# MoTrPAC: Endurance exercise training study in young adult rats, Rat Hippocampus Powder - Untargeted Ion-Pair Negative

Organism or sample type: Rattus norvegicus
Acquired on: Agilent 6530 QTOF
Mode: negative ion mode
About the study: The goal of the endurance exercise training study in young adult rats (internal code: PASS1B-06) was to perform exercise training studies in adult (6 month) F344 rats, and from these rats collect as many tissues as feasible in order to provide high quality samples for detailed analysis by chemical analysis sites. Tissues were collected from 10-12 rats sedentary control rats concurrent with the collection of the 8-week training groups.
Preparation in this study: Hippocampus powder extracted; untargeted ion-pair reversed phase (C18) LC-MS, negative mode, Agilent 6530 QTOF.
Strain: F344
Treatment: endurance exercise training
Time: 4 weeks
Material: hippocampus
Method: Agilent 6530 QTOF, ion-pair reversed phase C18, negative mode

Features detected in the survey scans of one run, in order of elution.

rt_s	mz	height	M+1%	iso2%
402	461.046	1.9e3	-	-
402	640.999	1.7e3	-	-
402	1079.054	1.6e3	-	-
402	813.011	1.6e3	-	-
402	942.937	1.5e3	-	-
402	768.959	1.3e3	-	-
402	488.971	1.2e3	-	-
402	401.023	1.2e3	-	-
402	1089.015	1.2e3	-	-
402	1028.987	1.2e3	-	-
402	253.049	1.1e3	-	-
402	910.986	1.1e3	-	-
403	991.040	4.8e3	25	17
403	656.974	4.6e3	-	-
403	78.960	4.2e3	-	-
403	1016.967	3.7e3	37	-
403	1013.022	3.1e3	35	-
403	440.993	2.8e3	-	-
403	1007.006	2.7e3	-	-
403	1110.997	2.5e3	43	-
403	300.048	2.1e3	-	-
403	1179.019	2.1e3	-	-
403	1001.001	1.8e3	-	-
403	1069.022	1.6e3	-	-
403	1104.985	1.6e3	46	-
403	1108.977	1.6e3	-	-
403	1136.929	1.6e3	-	-
403	1120.968	1.5e3	-	-
403	834.997	1.4e3	-	-
403	1163.049	1.1e3	-	-
404	552.984	4.7e3	-	-
404	1091.003	4.7e3	83	34
404	724.996	4.2e3	-	-
404	897.010	4.2e3	-	-
404	918.992	3.9e3	20	-
404	746.978	3.8e3	-	-
404	1112.988	3.7e3	31	-
404	1185.035	3.1e3	-	-
404	844.954	3.0e3	-	-
404	822.972	2.5e3	-	-
404	574.966	2.5e3	-	-
404	1194.992	2.2e3	-	-
404	1075.036	2.0e3	-	-
404	744.988	1.9e3	-	-
404	471.001	1.8e3	-	-
404	570.954	1.8e3	-	-
404	678.958	1.7e3	-	-
404	985.022	1.6e3	-	-
404	1188.977	1.5e3	-	-
404	1130.958	1.5e3	-	-
404	776.934	1.2e3	-	-
404	478.947	1.1e3	-	-
405	850.971	3.3e3	-	-
405	1038.948	3.3e3	-	-
405	940.976	2.8e3	31	-
405	398.940	2.2e3	-	-
405	580.984	1.8e3	-	-
405	754.952	1.8e3	-	-
405	350.978	1.7e3	-	-
405	1037.939	1.6e3	-	-
405	936.967	1.5e3	-	-
405	948.951	1.4e3	-	-
405	592.938	1.3e3	-	-
405	1056.921	1.2e3	-	-
405	764.950	1.2e3	-	-
406	386.986	3.5e3	-	-
406	752.995	3.0e3	-	-
406	484.958	2.6e3	-	-
406	1044.966	2.3e3	26	-
406	946.990	2.1e3	-	-
406	866.939	2.1e3	-	-
406	1119.004	2.0e3	44	-
406	672.940	1.7e3	-	-
406	1134.968	1.7e3	-	-
406	666.061	1.5e3	-	-
406	1158.908	1.4e3	-	-
406	346.298	1.4e3	-	-
406	380.984	1.2e3	-	-
407	872.953	1.8e3	-	-
407	1051.949	1.7e3	56	-
407	1142.942	1.6e3	-	-
407	1060.934	1.4e3	-	-
408	389.097	3.9e3	-	-
408	1174.018	1.8e3	-	-
408	1008.012	1.3e3	-	-
409	1017.115	5.2e3	-	-
409	1173.162	5.1e3	93	-
409	1023.130	5.0e3	46	-
409	1039.097	3.7e3	-	-
409	851.118	3.7e3	-	-
409	1099.125	3.6e3	66	-
409	688.053	3.6e3	-	-
409	770.061	2.9e3	50	-
409	620.028	2.8e3	-	-
409	1195.141	2.7e3	-	-
409	350.041	1.7e3	-	-
410	845.101	5.1e3	37	-
410	1158.200	5.0e3	-	-
410	905.132	4.2e3	42	-
410	1130.202	4.0e3	56	38
410	995.134	3.8e3	-	-
410	841.093	3.5e3	36	52
410	1170.160	3.5e3	49	70
410	895.171	3.0e3	42	-
410	921.097	2.4e3	-	-
410	1084.163	2.4e3	-	-
410	1160.191	2.3e3	-	-
410	534.010	2.0e3	-	-
410	580.121	2.0e3	-	-
410	756.105	1.8e3	-	-
410	59.014	1.6e3	-	-
410	1096.124	1.5e3	-	-
410	693.057	1.5e3	-	-
410	1194.142	1.3e3	-	-
410	1020.123	1.3e3	-	-
410	1093.110	1.2e3	-	-
411	986.189	3.8e3	39	-
411	143.047	3.8e3	-	-
411	1182.268	3.3e3	84	-
411	1092.254	2.3e3	97	-
411	288.067	2.3e3	-	-
411	1152.739	1.9e3	98	-
411	691.063	1.8e3	-	-
411	1103.247	1.6e3	98	-
411	1148.180	1.3e3	-	-
411	1163.731	1.3e3	61	-
411	1194.253	1.2e3	-	-
412	1170.780	4.7e3	83	-
412	1040.202	3.4e3	55	-
412	1122.769	3.4e3	108	-
412	920.242	2.7e3	-	-
412	325.991	2.6e3	-	-
412	254.078	2.4e3	-	-
412	741.040	2.4e3	-	-
412	666.075	2.1e3	-	-
412	1066.727	1.5e3	-	-
412	1191.243	1.4e3	-	-
412	743.041	1.2e3	-	-
413	1073.784	4.4e3	98	-
413	1084.775	4.0e3	80	-
413	1133.763	3.3e3	92	-
413	160.008	1.5e3	-	-
413	1018.224	1.3e3	-	-
413	735.049	1.2e3	-	-
414	476.076	4.5e3	-	-
414	1037.198	3.3e3	50	30
414	128.036	2.5e3	-	-
414	667.080	2.1e3	-	-
414	228.099	2.0e3	-	-
414	324.087	1.7e3	-	-
414	1144.754	1.4e3	100	-
414	738.042	1.4e3	-	-
414	520.095	1.3e3	-	-
414	767.058	1.2e3	-	-
415	612.064	3.9e3	28	-
415	730.111	3.3e3	-	-
415	129.021	2.8e3	-	-
415	1054.217	2.5e3	50	-
415	273.093	2.3e3	-	-
415	1140.768	2.1e3	116	-
415	1153.242	1.8e3	-	-
415	667.127	1.5e3	-	-
415	1151.756	1.5e3	-	-
415	495.083	1.4e3	-	-
415	1135.124	1.3e3	-	-
415	621.146	1.3e3	-	-
415	508.101	1.1e3	-	-
416	747.134	5.0e3	-	-
416	982.172	2.8e3	-	-
416	361.996	2.3e3	-	-
416	861.075	1.7e3	-	-
416	611.145	1.4e3	-	-
416	427.037	1.3e3	-	-
417	941.129	5.2e3	34	-
417	749.086	3.7e3	35	-
417	1070.181	2.4e3	47	-
417	1059.176	2.1e3	-	-
417	875.088	2.1e3	-	-
417	935.115	1.7e3	-	-
417	803.054	1.7e3	-	-
417	915.048	1.4e3	-	-
417	869.077	1.1e3	-	-
418	897.073	5.1e3	46	20
418	1092.166	3.6e3	49	34
418	448.112	3.1e3	-	-
418	957.093	2.5e3	-	-
418	753.181	2.5e3	-	-
418	629.114	2.0e3	-	-
418	356.952	1.9e3	-	-
418	1188.193	1.8e3	72	-
418	338.066	1.4e3	-	-
418	880.013	1.4e3	-	-
418	937.026	1.4e3	-	-
418	695.087	1.3e3	-	-
418	557.301	1.2e3	-	-
418	585.982	1.2e3	-	-
418	805.140	1.1e3	-	-
419	1031.988	4.3e3	27	-
419	1098.179	4.2e3	56	32
419	456.017	4.1e3	25	-
419	785.082	3.3e3	54	-
419	746.038	2.4e3	-	-
419	1001.067	2.4e3	47	-
419	178.885	2.3e3	-	-
419	1075.107	2.3e3	-	-
419	1031.048	2.3e3	-	-
419	936.196	2.3e3	43	-
419	819.995	2.3e3	-	-
419	1114.148	2.2e3	-	-
419	679.999	2.0e3	-	-
419	1196.157	2.0e3	52	-
419	1135.043	1.9e3	-	-
419	1132.119	1.8e3	-	-
419	807.063	1.7e3	-	-
419	416.973	1.1e3	-	-
419	282.999	1.1e3	-	-
419	475.985	1.1e3	-	-
419	1061.089	1.1e3	-	-
419	1134.116	1.1e3	-	-
420	903.092	4.9e3	31	-
420	446.097	4.6e3	-	-
420	755.101	4.4e3	-	-
420	110.986	3.4e3	-	-
420	865.160	3.3e3	-	-
420	538.025	3.1e3	-	-
420	1015.088	3.1e3	44	-
420	883.058	2.7e3	-	-
420	963.111	2.4e3	36	-
420	634.045	2.3e3	-	-
420	889.074	2.3e3	-	-
420	979.082	2.1e3	-	-
420	473.988	1.8e3	-	-
420	805.979	1.7e3	-	-
420	1113.056	1.6e3	-	-
420	995.049	1.6e3	-	-
420	938.025	1.6e3	61	48
420	919.056	1.5e3	-	-
420	1009.066	1.5e3	-	-
420	665.984	1.5e3	-	-
420	732.023	1.5e3	-	-
420	316.097	1.5e3	-	-
420	1129.029	1.5e3	-	-
420	1097.113	1.4e3	-	-
420	719.956	1.4e3	-	-
420	1143.035	1.3e3	-	-
421	791.097	3.0e3	26	-
421	560.009	2.7e3	-	-
421	672.002	2.6e3	-	-
421	596.010	2.0e3	-	-
421	701.983	2.0e3	-	-
421	887.142	1.9e3	-	-
421	804.047	1.8e3	69	-
421	378.935	1.8e3	-	-
421	1149.066	1.6e3	-	-
421	490.927	1.6e3	-	-
421	813.976	1.5e3	-	-
421	723.966	1.5e3	-	-
421	835.958	1.5e3	-	-
421	1023.047	1.4e3	-	-
421	484.914	1.4e3	-	-
421	752.087	1.4e3	-	-
421	1120.155	1.3e3	-	-
421	607.964	1.3e3	-	-
421	650.016	1.2e3	-	-
421	478.000	1.2e3	-	-
421	693.984	1.2e3	-	-
421	1091.074	1.2e3	-	-
421	553.994	1.2e3	-	-
421	1165.021	1.1e3	-	-
421	731.115	1.1e3	-	-
422	229.012	4.8e3	-	-
422	589.991	3.8e3	-	-
422	210.911	3.2e3	-	-
422	1051.946	2.9e3	37	-
422	96.970	2.4e3	-	-
422	708.003	1.9e3	-	-
422	448.017	1.8e3	-	-
422	1037.068	1.8e3	-	-
422	486.047	1.8e3	-	-
422	692.052	1.7e3	-	-
422	953.973	1.6e3	-	-
422	341.004	1.4e3	-	-
422	656.046	1.4e3	-	-
422	799.959	1.4e3	-	-
422	1053.025	1.3e3	-	-
422	917.969	1.3e3	-	-
422	687.971	1.2e3	-	-
422	1021.118	1.2e3	-	-
422	933.931	1.2e3	-	-
422	987.050	1.2e3	-	-
422	611.975	1.1e3	-	-
423	550.111	5.1e3	30	-
423	1040.038	2.2e3	35	-
423	512.907	1.6e3	-	-
423	1033.989	1.5e3	-	-
423	410.061	1.5e3	-	-
423	498.893	1.5e3	-	-
423	957.967	1.4e3	-	-
423	350.108	1.3e3	-	-
423	941.035	1.2e3	-	-
423	931.997	1.2e3	-	-
424	244.960	2.5e3	-	-
424	572.093	2.2e3	-	-
424	474.980	2.0e3	-	-
424	496.961	1.5e3	-	-
425	243.028	1.9e3	-	-
426	672.259	2.3e3	-	-
426	362.987	1.8e3	-	-
426	1037.930	1.7e3	-	-
427	686.157	1.3e3	-	-
428	991.165	2.6e3	-	-
428	930.056	1.6e3	-	-
428	1032.188	1.5e3	-	-
429	1010.210	4.7e3	47	-
429	894.048	3.3e3	-	-
429	914.099	2.3e3	54	-
429	818.057	2.0e3	-	-
429	928.115	1.9e3	-	-
429	1086.135	1.6e3	-	-
429	328.937	1.6e3	-	-
429	908.072	1.6e3	-	-
429	916.035	1.4e3	-	-
430	698.078	5.1e3	-	-
430	468.129	4.0e3	-	-
430	652.045	2.4e3	-	-
430	812.040	1.9e3	-	-
430	655.995	1.3e3	-	-
430	832.099	1.2e3	-	-
430	577.032	1.1e3	-	-
430	1131.614	1.1e3	75	-
431	1016.137	3.1e3	90	-
431	982.150	2.5e3	-	-
431	820.089	2.0e3	-	-
431	1065.625	1.2e3	-	-
431	1147.192	1.2e3	-	-
431	951.611	1.1e3	-	-
432	1012.630	3.9e3	87	-
432	612.069	3.3e3	28	-
432	982.016	2.1e3	-	-
432	578.026	2.0e3	-	-
432	971.188	1.5e3	-	-
432	319.044	1.2e3	-	-
432	1131.237	1.1e3	-	-
433	576.030	4.3e3	-	-
433	638.023	4.0e3	-	-
433	601.077	3.4e3	77	-
433	726.099	3.2e3	-	-
433	700.074	1.7e3	-	-
433	809.153	1.6e3	-	-
433	730.088	1.4e3	-	-
433	842.073	1.3e3	-	-
433	778.042	1.2e3	-	-
433	657.990	1.1e3	-	-
434	1015.638	4.5e3	63	-
434	954.614	3.0e3	81	-
434	1064.626	2.9e3	-	-
434	726.041	2.5e3	-	-
434	856.098	1.8e3	-	-
434	699.082	1.5e3	-	-
434	196.029	1.5e3	-	-
434	766.086	1.4e3	-	-
434	1023.621	1.1e3	144	-
435	802.030	1.9e3	-	-
435	826.104	1.8e3	-	-
435	952.131	1.8e3	-	-
435	674.335	1.5e3	-	-
435	880.032	1.5e3	-	-
435	831.131	1.3e3	-	-
435	943.620	1.2e3	-	-
436	146.046	1.7e3	-	-
436	1155.180	1.6e3	82	-
437	61.989	3.9e3	-	-
437	508.109	2.4e3	-	-
437	603.049	1.9e3	-	-
437	823.632	1.7e3	-	-
437	629.129	1.7e3	46	-
437	863.106	1.3e3	-	-
437	1083.128	1.1e3	-	-
438	1029.114	2.9e3	40	-
438	1127.095	2.7e3	41	-
438	1105.109	2.6e3	46	38
438	1023.102	2.5e3	-	-
439	519.053	2.1e3	-	-
439	960.078	1.4e3	-	-
439	966.095	1.3e3	-	-
439	1092.115	1.2e3	-	-
440	667.078	2.4e3	41	-
440	407.022	1.6e3	-	-
440	358.948	1.4e3	-	-
440	566.105	1.3e3	-	-
440	765.054	1.3e3	-	-
440	1042.081	1.2e3	-	-
441	259.023	4.1e3	-	-
441	604.056	4.0e3	19	-
441	1064.070	1.7e3	-	-
441	217.004	1.7e3	-	-
441	1030.121	1.5e3	-	-
441	420.017	1.5e3	-	-
441	527.012	1.4e3	-	-
441	344.027	1.4e3	-	-
